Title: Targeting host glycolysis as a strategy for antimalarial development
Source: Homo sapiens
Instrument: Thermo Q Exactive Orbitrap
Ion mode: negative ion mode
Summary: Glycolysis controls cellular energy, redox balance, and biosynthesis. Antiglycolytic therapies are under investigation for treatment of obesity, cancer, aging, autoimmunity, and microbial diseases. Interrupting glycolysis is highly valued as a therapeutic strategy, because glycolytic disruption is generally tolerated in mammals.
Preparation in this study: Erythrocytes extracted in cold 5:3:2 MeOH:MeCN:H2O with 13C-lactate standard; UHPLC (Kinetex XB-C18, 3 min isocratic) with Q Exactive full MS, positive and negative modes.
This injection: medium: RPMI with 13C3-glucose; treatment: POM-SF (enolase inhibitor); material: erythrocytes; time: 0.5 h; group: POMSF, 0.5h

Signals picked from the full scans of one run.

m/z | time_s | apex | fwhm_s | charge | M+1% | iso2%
275.966 | 4 | 8.0e3 | 16 | - | - | -
232.997 | 8 | 5.9e3 | 4 | - | - | -
61.988 | 9 | 8.1e3 | 5 | - | - | -
338.060 | 9 | 9.0e3 | 5 | - | - | -
163.039 | 9 | 7.7e3 | 9 | - | - | -
130.058 | 9 | 7.0e3 | 4 | - | - | -
167.081 | 12 | 8.0e3 | 14 | - | - | -
184.035 | 12 | 7.8e3 | 8 | - | - | -
219.007 | 12 | 7.7e3 | 9 | - | - | -
141.010 | 12 | 6.8e3 | 20 | - | - | -
198.051 | 12 | 9.1e3 | 13 | - | - | -
173.056 | 12 | 8.1e3 | 12 | - | - | -
353.049 | 12 | 8.1e3 | 9 | - | - | -
209.067 | 12 | 7.4e3 | 13 | - | - | -
142.995 | 12 | 7.4e3 | 6 | - | - | -
108.055 | 12 | 7.2e3 | 7 | - | - | -
139.022 | 12 | 7.1e3 | 8 | - | - | -
118.931 | 13 | 8.1e3 | 9 | - | - | -
69.009 | 15 | 7.9e3 | 11 | - | - | -
183.004 | 15 | 7.6e3 | 7 | - | - | -
121.998 | 15 | 5.7e3 | 6 | - | - | -
141.054 | 16 | 8.1e3 | 12 | - | - | -
115.021 | 16 | 8.0e3 | 24 | - | - | -
89.924 | 16 | 7.9e3 | 27 | - | - | -
73.039 | 16 | 6.9e3 | 12 | - | - | -
211.072 | 16 | 6.5e3 | 6 | - | - | -
165.054 | 16 | 7.7e3 | 8 | - | - | -
123.038 | 16 | 7.6e3 | 8 | - | - | -
142.013 | 16 | 7.6e3 | 3 | - | - | -
264.160 | 17 | 7.3e3 | 14 | - | - | -
163.050 | 17 | 7.3e3 | 13 | - | - | -
101.006 | 17 | 6.6e3 | 6 | - | - | -
118.049 | 20 | 7.7e3 | 18 | - | - | -
88.011 | 20 | 6.0e3 | 7 | - | - | -
177.058 | 21 | 7.1e3 | 16 | - | - | -
175.071 | 21 | 6.2e3 | 9 | - | - | -
183.040 | 22 | 6.9e3 | 4 | - | - | -
218.958 | 23 | 8.4e3 | 7 | - | - | -
149.023 | 23 | 8.2e3 | 8 | - | - | -
184.035 | 23 | 8.0e3 | 13 | - | - | -
142.974 | 23 | 7.5e3 | 18 | - | - | -
178.043 | 23 | 7.0e3 | 6 | - | - | -
328.058 | 23 | 7.0e3 | 9 | - | - | -
143.008 | 23 | 7.7e3 | 20 | - | - | -
428.873 | 23 | 6.7e3 | 9 | - | - | -
115.001 | 24 | 6.7e3 | 8 | - | - | -
159.065 | 25 | 7.9e3 | 10 | - | - | -
63.991 | 25 | 7.4e3 | 5 | - | - | -
133.013 | 25 | 7.2e3 | 15 | - | - | -
180.058 | 27 | 7.5e3 | 7 | - | - | -
101.006 | 27 | 8.1e3 | 10 | - | - | -
187.133 | 27 | 7.3e3 | 7 | - | - | -
180.066 | 28 | 7.4e3 | 13 | - | - | -
115.001 | 28 | 6.0e3 | 8 | - | - | -
142.086 | 29 | 8.8e3 | 24 | - | - | -
159.047 | 29 | 8.6e3 | 7 | - | - | -
264.160 | 29 | 8.5e3 | 20 | - | - | -
238.119 | 29 | 7.4e3 | 9 | - | - | -
141.054 | 30 | 7.1e3 | 7 | - | - | -
138.038 | 30 | 7.0e3 | 3 | - | - | -
125.023 | 31 | 8.4e3 | 17 | - | - | -
142.013 | 31 | 8.9e3 | 44 | - | - | -
167.056 | 31 | 8.6e3 | 19 | - | - | -
61.988 | 31 | 8.6e3 | 6 | - | - | -
171.065 | 31 | 8.5e3 | 25 | - | - | -
116.931 | 31 | 8.3e3 | 5 | - | - | -
175.961 | 31 | 7.1e3 | 17 | - | - | -
173.046 | 31 | 6.8e3 | 9 | - | - | -
178.043 | 32 | 7.2e3 | 5 | - | - | -
61.988 | 33 | 5.8e3 | 9 | - | - | -
275.966 | 34 | 8.5e3 | 42 | - | - | -
167.081 | 34 | 7.1e3 | 17 | - | - | -
97.028 | 34 | 8.1e3 | 25 | - | - | -
160.039 | 34 | 5.8e3 | 6 | - | - | -
185.056 | 35 | 7.9e3 | 15 | - | - | -
183.004 | 35 | 6.1e3 | 9 | - | - | -
129.065 | 36 | 8.4e3 | 6 | - | - | -
75.018 | 38 | 7.2e3 | 7 | - | - | -
172.072 | 38 | 6.9e3 | 12 | - | - | -
211.133 | 39 | 9.2e3 | 12 | - | - | -
138.038 | 39 | 7.9e3 | 9 | - | - | -
155.070 | 40 | 8.8e3 | 14 | - | - | -
175.071 | 40 | 6.4e3 | 7 | - | - | -
183.138 | 40 | 6.1e3 | 8 | - | - | -
116.931 | 42 | 8.5e3 | 5 | - | - | -
183.040 | 42 | 8.5e3 | 35 | - | - | -
208.072 | 42 | 8.5e3 | 12 | - | - | -
303.961 | 42 | 7.0e3 | 5 | - | - | -
106.917 | 42 | 6.9e3 | 12 | - | - | -
148.039 | 42 | 7.7e3 | 52 | - | - | -
187.133 | 42 | 7.4e3 | 33 | - | - | -
178.043 | 44 | 6.6e3 | 9 | - | - | -
116.049 | 45 | 8.4e3 | 13 | - | - | -
189.077 | 45 | 7.0e3 | 6 | - | - | -
164.034 | 46 | 9.1e3 | 26 | - | - | -
175.995 | 46 | 8.6e3 | 7 | - | - | -
144.040 | 46 | 8.5e3 | 36 | - | - | -
207.105 | 46 | 7.5e3 | 5 | - | - | -
260.104 | 47 | 9.1e3 | 19 | - | - | -
118.021 | 47 | 8.8e3 | 22 | - | - | -
142.061 | 47 | 8.4e3 | 5 | - | - | -
125.023 | 47 | 8.1e3 | 7 | - | - | -
138.909 | 47 | 7.4e3 | 8 | - | - | -
123.038 | 47 | 7.2e3 | 8 | - | - | -
120.029 | 48 | 8.2e3 | 8 | - | - | -
205.072 | 48 | 7.7e3 | 15 | - | - | -
139.022 | 48 | 6.6e3 | 9 | - | - | -
186.051 | 49 | 7.4e3 | 3 | - | - | -
180.066 | 49 | 7.6e3 | 11 | - | - | -
163.039 | 49 | 7.5e3 | 5 | - | - | -
160.039 | 49 | 7.2e3 | 5 | - | - | -
159.065 | 49 | 6.7e3 | 10 | - | - | -
141.054 | 50 | 8.3e3 | 23 | - | - | -
88.047 | 50 | 8.2e3 | 9 | - | - | -
168.077 | 50 | 8.1e3 | 13 | - | - | -
213.149 | 50 | 7.9e3 | 17 | - | - | -
223.118 | 50 | 7.8e3 | 10 | - | - | -
167.081 | 50 | 7.5e3 | 14 | - | - | -
192.077 | 50 | 7.5e3 | 12 | - | - | -
138.038 | 50 | 6.8e3 | 8 | - | - | -
434.266 | 51 | 8.4e3 | 16 | - | - | -
188.030 | 52 | 6.8e3 | 13 | - | - | -
135.038 | 52 | 6.1e3 | 9 | - | - | -
369.925 | 52 | 8.8e3 | 21 | - | - | -
159.047 | 52 | 8.5e3 | 14 | - | - | -
165.058 | 52 | 8.2e3 | 19 | - | - | -
219.007 | 52 | 7.4e3 | 5 | - | - | -
151.014 | 52 | 7.0e3 | 20 | - | - | -
209.057 | 53 | 9.1e3 | 13 | - | - | -
155.070 | 53 | 8.3e3 | 19 | - | - | -
180.058 | 53 | 8.0e3 | 6 | - | - | -
127.997 | 53 | 7.8e3 | 25 | - | - | -
118.968 | 53 | 7.6e3 | 8 | - | - | -
153.040 | 53 | 6.9e3 | 8 | - | - | -
123.044 | 54 | 8.1e3 | 34 | - | - | -
73.039 | 54 | 8.0e3 | 36 | - | - | -
195.051 | 54 | 7.8e3 | 12 | - | - | -
125.023 | 54 | 7.5e3 | 13 | - | - | -
160.060 | 54 | 7.3e3 | 4 | - | - | -
222.120 | 55 | 7.1e3 | 11 | - | - | -
108.055 | 55 | 8.3e3 | 9 | - | - | -
225.087 | 56 | 8.8e3 | 13 | - | - | -
143.008 | 56 | 7.1e3 | 12 | - | - | -
115.002 | 56 | 6.5e3 | 3 | - | - | -
130.094 | 57 | 8.2e3 | 15 | - | - | -
106.917 | 58 | 9.0e3 | 11 | - | - | -
171.065 | 58 | 7.9e3 | 13 | - | - | -
131.089 | 58 | 6.5e3 | 7 | - | - | -
163.050 | 58 | 6.3e3 | 8 | - | - | -
179.081 | 58 | 6.0e3 | 5 | - | - | -
211.133 | 58 | 5.8e3 | 5 | - | - | -
80.000 | 59 | 7.3e3 | 9 | - | - | -
115.001 | 59 | 6.9e3 | 23 | - | - | -
73.019 | 59 | 6.9e3 | 5 | - | - | -
143.990 | 59 | 8.1e3 | 34 | - | - | -
164.070 | 60 | 8.9e3 | 11 | - | - | -
115.021 | 60 | 7.8e3 | 33 | - | - | -
190.985 | 60 | 7.5e3 | 5 | - | - | -
192.077 | 60 | 7.3e3 | 8 | - | - | -
434.266 | 61 | 9.0e3 | 9 | - | - | -
202.025 | 61 | 8.6e3 | 9 | - | - | -
264.160 | 61 | 8.5e3 | 16 | - | - | -
116.919 | 61 | 8.2e3 | 5 | - | - | -
186.051 | 61 | 7.5e3 | 7 | - | - | -
97.028 | 61 | 7.5e3 | 5 | - | - | -
163.039 | 61 | 7.3e3 | 7 | - | - | -
189.077 | 61 | 6.0e3 | 8 | - | - | -
177.058 | 62 | 6.7e3 | 7 | - | - | -
162.102 | 62 | 6.9e3 | 8 | - | - | -
190.949 | 63 | 8.5e3 | 9 | - | - | -
242.220 | 63 | 7.5e3 | 3 | - | - | -
353.049 | 63 | 7.2e3 | 9 | - | - | -
118.931 | 64 | 8.5e3 | 15 | - | - | -
188.971 | 64 | 7.7e3 | 9 | - | - | -
201.012 | 91 | 8.7e3 | 5 | - | - | -
143.081 | 99 | 8.3e3 | 6 | - | - | -
169.122 | 100 | 9.2e3 | 39 | - | - | -
98.972 | 101 | 8.5e3 | 8 | - | - | -
141.010 | 102 | 7.4e3 | 10 | - | - | -
203.990 | 104 | 8.0e3 | 6 | - | - | -
264.160 | 109 | 6.8e3 | 5 | - | - | -
218.999 | 111 | 7.0e3 | 5 | - | - | -
118.968 | 112 | 7.8e3 | 9 | - | - | -
109.022 | 113 | 8.7e3 | 8 | - | - | -
267.065 | 113 | 8.4e3 | 11 | - | - | -
143.081 | 114 | 8.1e3 | 8 | - | - | -
171.047 | 114 | 7.7e3 | 11 | - | - | -
178.050 | 115 | 8.2e3 | 13 | - | - | -
121.050 | 116 | 8.7e3 | 10 | - | - | -
172.957 | 116 | 6.7e3 | 7 | - | - | -
157.011 | 117 | 8.0e3 | 7 | - | - | -
173.056 | 118 | 7.8e3 | 7 | - | - | -
237.974 | 119 | 9.2e3 | 7 | - | - | -
159.047 | 120 | 8.4e3 | 13 | - | - | -
131.008 | 120 | 8.2e3 | 6 | - | - | -
185.081 | 120 | 8.2e3 | 23 | - | - | -
142.013 | 120 | 8.1e3 | 16 | - | - | -
73.039 | 120 | 9.1e3 | 9 | - | - | -
353.049 | 120 | 8.2e3 | 6 | - | - | -
75.026 | 121 | 7.9e3 | 7 | - | - | -
185.056 | 121 | 7.6e3 | 6 | - | - | -
143.081 | 121 | 6.7e3 | 4 | - | - | -
86.000 | 122 | 6.8e3 | 5 | - | - | -
172.097 | 123 | 8.8e3 | 36 | - | - | -
142.061 | 124 | 8.2e3 | 11 | - | - | -
116.042 | 124 | 7.7e3 | 20 | - | - | -
160.060 | 124 | 7.2e3 | 13 | - | - | -
232.997 | 126 | 7.8e3 | 9 | - | - | -
183.138 | 126 | 6.7e3 | 7 | - | - | -
147.967 | 127 | 8.8e3 | 13 | - | - | -
143.020 | 127 | 8.8e3 | 17 | - | - | -
130.094 | 127 | 8.5e3 | 24 | - | - | -
157.969 | 127 | 7.6e3 | 10 | - | - | -
137.071 | 127 | 6.6e3 | 13 | - | - | -
149.023 | 128 | 7.6e3 | 13 | - | - | -
205.072 | 128 | 7.2e3 | 10 | - | - | -
88.047 | 128 | 7.0e3 | 6 | - | - | -
260.104 | 128 | 6.9e3 | 4 | - | - | -
168.029 | 128 | 8.6e3 | 10 | - | - | -
208.072 | 128 | 7.6e3 | 13 | - | - | -
103.030 | 129 | 7.5e3 | 19 | - | - | -
173.056 | 129 | 7.4e3 | 10 | - | - | -
193.061 | 129 | 7.2e3 | 6 | - | - | -
143.990 | 131 | 7.7e3 | 7 | - | - | -
89.924 | 131 | 9.1e3 | 11 | - | - | -
123.030 | 131 | 6.7e3 | 5 | - | - | -
145.050 | 132 | 8.2e3 | 26 | - | - | -
172.957 | 132 | 7.8e3 | 12 | - | - | -
127.997 | 132 | 7.7e3 | 10 | - | - | -
353.049 | 133 | 9.0e3 | 4 | - | - | -
171.047 | 133 | 8.7e3 | 13 | - | - | -
157.011 | 133 | 8.5e3 | 15 | - | - | -
187.133 | 133 | 8.2e3 | 21 | - | - | -
108.055 | 133 | 8.1e3 | 16 | - | - | -
185.056 | 133 | 6.4e3 | 8 | - | - | -
155.070 | 134 | 8.7e3 | 35 | - | - | -
167.056 | 134 | 7.5e3 | 3 | - | - | -
168.029 | 135 | 7.1e3 | 5 | - | - | -
116.958 | 135 | 7.3e3 | 12 | - | - | -
223.028 | 135 | 7.3e3 | 6 | - | - | -
150.888 | 136 | 7.1e3 | 7 | - | - | -
142.086 | 137 | 8.5e3 | 16 | - | - | -
159.047 | 137 | 7.2e3 | 4 | - | - | -
86.000 | 138 | 7.4e3 | 7 | - | - | -
163.050 | 139 | 7.3e3 | 9 | - | - | -
173.046 | 140 | 8.3e3 | 19 | - | - | -
254.959 | 140 | 8.0e3 | 6 | - | - | -
142.995 | 140 | 7.5e3 | 20 | - | - | -
141.054 | 140 | 7.5e3 | 7 | - | - | -
222.120 | 141 | 6.9e3 | 7 | - | - | -
195.051 | 142 | 8.4e3 | 6 | - | - | -
118.931 | 142 | 6.7e3 | 14 | - | - | -
207.967 | 143 | 7.1e3 | 16 | - | - | -
211.133 | 143 | 6.7e3 | 9 | - | - | -
143.990 | 143 | 7.0e3 | 10 | - | - | -
123.030 | 144 | 8.3e3 | 13 | - | - | -
328.058 | 145 | 7.4e3 | 25 | - | - | -
142.013 | 146 | 7.8e3 | 26 | - | - | -
125.927 | 147 | 8.9e3 | 14 | - | - | -
260.104 | 147 | 8.6e3 | 12 | - | - | -
74.989 | 147 | 7.8e3 | 10 | - | - | -
91.930 | 147 | 6.8e3 | 13 | - | - | -
116.931 | 147 | 6.6e3 | 11 | - | - | -
69.009 | 147 | 6.1e3 | 10 | - | - | -
154.995 | 147 | 7.5e3 | 13 | - | - | -
172.957 | 148 | 8.5e3 | 8 | - | - | -
162.103 | 148 | 8.4e3 | 6 | - | - | -
264.160 | 148 | 8.3e3 | 8 | - | - | -
159.065 | 148 | 7.8e3 | 5 | - | - | -
167.081 | 148 | 7.7e3 | 9 | - | - | -
353.049 | 148 | 7.7e3 | 9 | - | - | -
116.958 | 148 | 6.8e3 | 9 | - | - | -
232.997 | 148 | 6.2e3 | 10 | - | - | -
173.056 | 149 | 8.2e3 | 27 | - | - | -
171.065 | 149 | 8.1e3 | 12 | - | - | -
198.051 | 149 | 7.9e3 | 17 | - | - | -
89.924 | 149 | 7.5e3 | 7 | - | - | -
100.022 | 149 | 7.4e3 | 9 | - | - | -
190.949 | 151 | 8.9e3 | 36 | - | - | -
185.056 | 151 | 7.5e3 | 9 | - | - | -
192.077 | 151 | 7.4e3 | 6 | - | - | -
140.082 | 151 | 6.9e3 | 8 | - | - | -
123.038 | 151 | 6.8e3 | 9 | - | - | -
204.903 | 151 | 6.1e3 | 6 | - | - | -
205.072 | 152 | 6.6e3 | 9 | - | - | -
184.035 | 152 | 6.3e3 | 6 | - | - | -
101.006 | 153 | 8.1e3 | 9 | - | - | -
118.968 | 153 | 7.8e3 | 10 | - | - | -
124.002 | 154 | 7.6e3 | 8 | - | - | -
160.039 | 154 | 6.6e3 | 9 | - | - | -
179.045 | 154 | 6.3e3 | 5 | - | - | -
163.039 | 155 | 7.4e3 | 23 | - | - | -
170.027 | 155 | 7.0e3 | 5 | - | - | -
163.050 | 157 | 8.3e3 | 18 | - | - | -
177.058 | 157 | 7.2e3 | 7 | - | - | -
188.030 | 158 | 6.5e3 | 4 | - | - | -
207.967 | 158 | 8.8e3 | 11 | - | - | -
178.043 | 158 | 7.1e3 | 15 | - | - | -
369.925 | 158 | 6.7e3 | 9 | - | - | -
160.060 | 159 | 7.6e3 | 5 | - | - | -
179.081 | 159 | 7.4e3 | 4 | - | - | -
118.931 | 160 | 8.0e3 | 15 | - | - | -
161.011 | 160 | 6.7e3 | 6 | - | - | -
187.133 | 161 | 7.7e3 | 14 | - | - | -
149.023 | 161 | 7.5e3 | 38 | - | - | -
157.011 | 162 | 8.0e3 | 20 | - | - | -
318.974 | 162 | 7.9e3 | 7 | - | - | -
116.931 | 162 | 7.0e3 | 6 | - | - | -
269.248 | 162 | 9.2e3 | 13 | - | - | -
264.160 | 162 | 6.7e3 | 5 | - | - | -
218.958 | 162 | 6.7e3 | 6 | - | - | -
168.029 | 163 | 7.0e3 | 6 | - | - | -
74.031 | 163 | 6.6e3 | 6 | - | - | -
305.023 | 163 | 6.3e3 | 6 | - | - | -
237.973 | 164 | 9.1e3 | 10 | - | - | -
143.020 | 164 | 8.3e3 | 10 | - | - | -
125.927 | 164 | 7.0e3 | 5 | - | - | -
192.077 | 164 | 6.7e3 | 21 | - | - | -
116.919 | 164 | 6.3e3 | 7 | - | - | -
109.022 | 165 | 8.4e3 | 49 | - | - | -
165.029 | 165 | 7.7e3 | 15 | - | - | -
119.945 | 165 | 7.6e3 | 8 | - | - | -
183.004 | 165 | 7.0e3 | 7 | - | - | -
121.050 | 165 | 6.8e3 | 8 | - | - | -
143.990 | 165 | 6.8e3 | 11 | - | - | -
141.010 | 165 | 6.5e3 | 20 | - | - | -
108.055 | 166 | 6.6e3 | 10 | - | - | -
222.120 | 168 | 9.3e3 | 11 | - | - | -
159.065 | 168 | 7.6e3 | 12 | - | - | -
183.040 | 168 | 7.4e3 | 21 | - | - | -
179.081 | 168 | 6.8e3 | 8 | - | - | -
197.056 | 168 | 6.0e3 | 9 | - | - | -
167.081 | 169 | 6.4e3 | 10 | - | - | -
172.097 | 170 | 7.7e3 | 18 | - | - | -
115.021 | 170 | 8.8e3 | 58 | - | - | -
165.054 | 170 | 7.6e3 | 5 | - | - | -
113.054 | 170 | 6.9e3 | 7 | - | - | -
303.961 | 170 | 6.1e3 | 7 | - | - | -
154.995 | 171 | 7.9e3 | 17 | - | - | -
106.917 | 172 | 7.8e3 | 6 | - | - | -
207.967 | 172 | 7.1e3 | 7 | - | - | -
328.059 | 174 | 8.9e3 | 6 | - | - | -
118.049 | 174 | 8.1e3 | 13 | - | - | -
173.046 | 174 | 8.0e3 | 10 | - | - | -
91.930 | 174 | 7.5e3 | 20 | - | - | -
264.160 | 174 | 8.0e3 | 9 | - | - | -
74.989 | 174 | 7.8e3 | 8 | - | - | -
118.968 | 174 | 7.0e3 | 9 | - | - | -
165.029 | 176 | 7.3e3 | 7 | - | - | -
